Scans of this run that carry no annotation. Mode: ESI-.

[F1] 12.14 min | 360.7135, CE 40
x = np.array([61.9882, 126.9047, 360.7139])
I = np.array([4, 100, 14])

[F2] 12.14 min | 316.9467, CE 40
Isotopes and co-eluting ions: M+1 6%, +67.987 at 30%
x = np.array([112.9856])
I = np.array([100])

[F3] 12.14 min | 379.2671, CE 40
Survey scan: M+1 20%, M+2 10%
x = np.array([55.8964, 61.9881, 78.9591, 96.9607, 110.8584, 168.8927, 170.0061, 180.1313, 301.7705, 311.1667, 352.7349])
I = np.array([11, 100, 27, 78, 13, 13, 13, 13, 13, 20, 15])

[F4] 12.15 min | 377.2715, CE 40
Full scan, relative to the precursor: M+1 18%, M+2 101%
x = np.array([61.9882, 78.9591, 96.9606, 97.0396, 138.8271, 153.9381, 249.2921, 311.1679, 352.0216])
I = np.array([83, 100, 99, 61, 65, 85, 68, 76, 70])

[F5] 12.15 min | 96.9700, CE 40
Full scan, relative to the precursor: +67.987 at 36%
x = np.array([78.9590, 96.9700])
I = np.array([100, 22])

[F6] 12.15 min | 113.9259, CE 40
x = np.array([68.9955, 84.9907])
I = np.array([100, 4])

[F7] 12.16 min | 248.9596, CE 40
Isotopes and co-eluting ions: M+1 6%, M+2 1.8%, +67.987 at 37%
x = np.array([68.9955, 112.9856, 154.9732])
I = np.array([3, 100, 6])

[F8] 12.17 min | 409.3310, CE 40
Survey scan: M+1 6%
x = np.array([59.0136, 61.9882, 78.9592, 96.9606, 112.9858, 124.0017, 152.9952, 347.3296, 365.3400, 366.3449, 391.3197, 393.3339, 409.3319])
I = np.array([18, 75, 82, 66, 16, 11, 77, 13, 100, 18, 73, 19, 51])

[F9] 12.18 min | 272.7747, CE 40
x = np.array([59.0137, 126.9047, 270.7774, 272.7751])
I = np.array([7, 100, 20, 18])

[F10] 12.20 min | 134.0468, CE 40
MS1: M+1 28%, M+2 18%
x = np.array([68.9958, 80.9652, 92.0258, 105.9607, 107.0368, 115.9205, 116.9206, 134.0469])
I = np.array([12, 17, 9, 4, 14, 55, 6, 100])

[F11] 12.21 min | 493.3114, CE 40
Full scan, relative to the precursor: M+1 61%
x = np.array([78.9590, 140.0115, 152.9952, 214.0482, 295.2631, 296.2665, 297.2697, 298.2737])
I = np.array([24, 6, 13, 3, 100, 95, 41, 6])

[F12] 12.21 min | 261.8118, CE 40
x = np.array([126.9047, 191.1070, 259.8112, 261.8121])
I = np.array([100, 6, 6, 21])

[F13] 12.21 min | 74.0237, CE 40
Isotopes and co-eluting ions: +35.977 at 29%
x = np.array([53.9688, 54.0740, 56.0130, 57.1610, 60.3944, 72.0082, 72.0169, 74.0238])
I = np.array([1, 1, 3, 1, 1, 2, 11, 100])

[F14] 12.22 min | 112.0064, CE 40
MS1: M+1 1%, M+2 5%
x = np.array([68.9955])
I = np.array([100])

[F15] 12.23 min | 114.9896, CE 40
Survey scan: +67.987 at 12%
x = np.array([68.9955, 99.9263, 112.9856, 113.0029])
I = np.array([100, 10, 5, 4])

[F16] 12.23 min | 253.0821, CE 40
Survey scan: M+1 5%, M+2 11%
x = np.array([57.0342, 59.0137, 87.0091, 96.9602, 112.9857, 141.0184, 160.8731, 202.9587, 206.2518, 253.0816])
I = np.array([5, 7, 9, 8, 12, 6, 7, 6, 7, 100])

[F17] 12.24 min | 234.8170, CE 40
x = np.array([126.9046, 216.1450, 233.1536, 234.8177])
I = np.array([100, 3, 43, 27])

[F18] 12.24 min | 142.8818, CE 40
x = np.array([88.0405, 98.0713, 99.0550, 113.9260, 115.9205, 116.9281, 142.8819])
I = np.array([5, 4, 9, 8, 100, 3, 12])

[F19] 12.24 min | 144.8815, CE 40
x = np.array([83.0505, 87.0091, 98.9723, 99.0553, 101.0610, 115.9205, 116.9206, 116.9284, 144.8811])
I = np.array([3, 7, 3, 4, 4, 100, 10, 4, 6])

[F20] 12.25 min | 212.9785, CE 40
x = np.array([83.0507, 87.0090, 168.9890, 197.9913, 198.9940])
I = np.array([3, 3, 4, 100, 6])

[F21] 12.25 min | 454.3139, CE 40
x = np.array([78.9590, 96.9605, 96.9701, 112.9856, 152.9955, 153.9994, 155.0021, 156.0054])
I = np.array([62, 4, 7, 18, 7, 4, 27, 100])

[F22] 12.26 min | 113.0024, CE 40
x = np.array([68.9955, 84.9910, 113.0028])
I = np.array([100, 3, 4])

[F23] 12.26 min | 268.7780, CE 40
x = np.array([126.9046, 268.7780])
I = np.array([100, 23])

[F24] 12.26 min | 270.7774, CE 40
x = np.array([59.0134, 126.9046, 268.7779, 270.7771])
I = np.array([4, 100, 7, 29])

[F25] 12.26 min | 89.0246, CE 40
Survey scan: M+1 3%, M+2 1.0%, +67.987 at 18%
x = np.array([57.0591, 70.0122, 71.0138, 72.9929, 89.0246])
I = np.array([2, 2, 2, 3, 100])

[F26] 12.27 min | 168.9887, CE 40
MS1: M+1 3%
x = np.array([68.9955, 74.0788, 97.0665, 125.0607, 125.0974, 127.0761, 152.9714, 153.0072, 168.9891])
I = np.array([73, 51, 59, 100, 75, 87, 56, 74, 83])

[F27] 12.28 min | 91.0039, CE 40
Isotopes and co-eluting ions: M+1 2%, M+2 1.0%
x = np.array([52.9353, 53.0315, 56.9504, 89.0246])
I = np.array([7, 6, 6, 100])

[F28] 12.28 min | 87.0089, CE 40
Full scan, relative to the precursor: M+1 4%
x = np.array([52.6069, 53.6430, 55.5600, 60.4952, 67.1436, 75.2978, 84.9908, 87.0089])
I = np.array([21, 22, 22, 21, 24, 25, 46, 100])

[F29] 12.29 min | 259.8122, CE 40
x = np.array([59.0136, 126.9047, 259.8119])
I = np.array([3, 100, 20])

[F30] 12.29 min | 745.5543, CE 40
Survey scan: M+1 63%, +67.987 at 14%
x = np.array([78.9590, 96.9703, 140.0114, 142.0182, 152.9951, 156.0054, 196.0370, 255.2317, 270.2507, 279.2319, 280.2352, 281.2476, 282.2511, 283.2607, 284.2662, 285.2693, 295.2627, 296.2661])
I = np.array([67, 4, 22, 3, 12, 10, 8, 3, 4, 7, 11, 100, 82, 43, 27, 9, 7, 8])

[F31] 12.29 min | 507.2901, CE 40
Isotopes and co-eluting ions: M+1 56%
x = np.array([78.9591, 96.9607, 119.1203, 140.0113, 152.9950, 153.9985, 155.0016, 156.0052, 276.8556, 281.2474, 282.2506, 283.2542, 302.2082, 308.2676, 309.2735, 310.2814, 311.2835, 380.9362, 401.9557])
I = np.array([85, 5, 6, 20, 41, 12, 8, 13, 6, 100, 72, 30, 5, 8, 13, 7, 7, 6, 5])

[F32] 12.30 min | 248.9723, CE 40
x = np.array([112.9857, 154.9732, 248.9724])
I = np.array([100, 7, 87])

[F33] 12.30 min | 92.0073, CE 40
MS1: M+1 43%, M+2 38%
x = np.array([51.2444, 51.3433, 56.5857, 62.5734, 72.4103, 81.0704, 89.5706])
I = np.array([88, 77, 87, 95, 100, 97, 93])

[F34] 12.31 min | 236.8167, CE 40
x = np.array([112.8608, 121.0286, 126.0612, 126.9046, 164.0837, 165.0919, 234.8166, 236.8166])
I = np.array([3, 5, 3, 100, 4, 4, 12, 45])

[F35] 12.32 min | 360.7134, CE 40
x = np.array([61.9882, 126.9047, 360.7140])
I = np.array([4, 100, 16])

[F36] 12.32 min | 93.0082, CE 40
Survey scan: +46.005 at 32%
x = np.array([54.3887, 66.0095, 66.2721, 67.5873, 72.3159, 78.8477, 93.0098])
I = np.array([39, 55, 46, 41, 54, 50, 100])

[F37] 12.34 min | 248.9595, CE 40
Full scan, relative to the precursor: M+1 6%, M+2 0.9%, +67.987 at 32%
x = np.array([68.9956, 112.9857, 154.9734])
I = np.array([6, 100, 6])

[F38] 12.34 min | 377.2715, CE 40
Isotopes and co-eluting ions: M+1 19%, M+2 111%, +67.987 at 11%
x = np.array([51.0247, 61.9881, 64.9873, 78.9592, 87.0092, 96.9605, 125.9932, 195.0789, 204.1103, 215.8445, 300.8179])
I = np.array([40, 100, 53, 84, 50, 70, 48, 54, 51, 51, 60])

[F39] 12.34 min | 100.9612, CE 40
x = np.array([54.0632, 71.0137, 73.0481, 78.9659, 98.9725, 99.0093, 100.9613])
I = np.array([1, 2, 1, 2, 3, 2, 100])

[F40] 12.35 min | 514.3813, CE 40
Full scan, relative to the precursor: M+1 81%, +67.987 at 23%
x = np.array([78.9589, 142.0181, 156.0047, 219.0632, 310.3125, 311.3167, 312.2841, 312.3202, 313.3237, 314.3270])
I = np.array([21, 7, 8, 4, 7, 34, 3, 68, 100, 69])

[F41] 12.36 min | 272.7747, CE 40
x = np.array([59.0137, 126.9047, 270.7776, 272.7748])
I = np.array([8, 100, 19, 17])

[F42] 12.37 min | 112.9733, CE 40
x = np.array([68.9955, 84.9908])
I = np.array([100, 3])

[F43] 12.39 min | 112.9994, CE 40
x = np.array([68.9955, 84.9908, 113.0029])
I = np.array([100, 3, 4])

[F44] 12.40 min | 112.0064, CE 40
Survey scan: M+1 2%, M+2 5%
x = np.array([68.9955, 84.9909])
I = np.array([100, 3])

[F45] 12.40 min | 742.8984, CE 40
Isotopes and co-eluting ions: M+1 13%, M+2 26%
x = np.array([61.9882, 78.9591, 134.9872, 140.0118, 152.9953, 184.9839, 200.9542, 202.9507, 279.2322, 280.2356, 281.2471, 282.2526, 283.2634])
I = np.array([6, 34, 12, 10, 5, 19, 100, 21, 28, 26, 49, 13, 11])

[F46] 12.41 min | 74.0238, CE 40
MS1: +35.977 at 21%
x = np.array([50.0212, 56.0130, 56.8735, 64.7017, 65.9417, 72.0170, 74.0238])
I = np.array([1, 6, 1, 1, 1, 6, 100])

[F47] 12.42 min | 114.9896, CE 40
x = np.array([68.9955, 99.9263, 112.9857, 113.0029])
I = np.array([100, 9, 5, 5])

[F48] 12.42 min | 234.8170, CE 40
x = np.array([73.0295, 126.9047, 233.1542, 234.8174])
I = np.array([4, 100, 43, 28])

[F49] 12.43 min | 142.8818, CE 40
x = np.array([98.0519, 98.0712, 99.0551, 113.9260, 115.9206, 116.9288, 142.8817])
I = np.array([5, 7, 12, 8, 100, 4, 12])

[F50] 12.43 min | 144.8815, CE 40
x = np.array([83.0504, 87.0091, 98.9724, 99.0551, 115.9205, 116.9206, 116.9285, 144.8814])
I = np.array([5, 7, 3, 4, 100, 13, 4, 7])

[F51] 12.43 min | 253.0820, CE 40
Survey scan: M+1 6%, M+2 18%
x = np.array([74.0884, 127.9434, 181.1604, 253.0825])
I = np.array([5, 5, 6, 100])

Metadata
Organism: Caenorhabditis elegans
Treatment: heat shock
Method: negative mode
Fraction: 4-4.5 min
Sample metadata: fractionation: fraction 4-4.5 min
Project: Heatshock response of C. elegans using IROA (II)
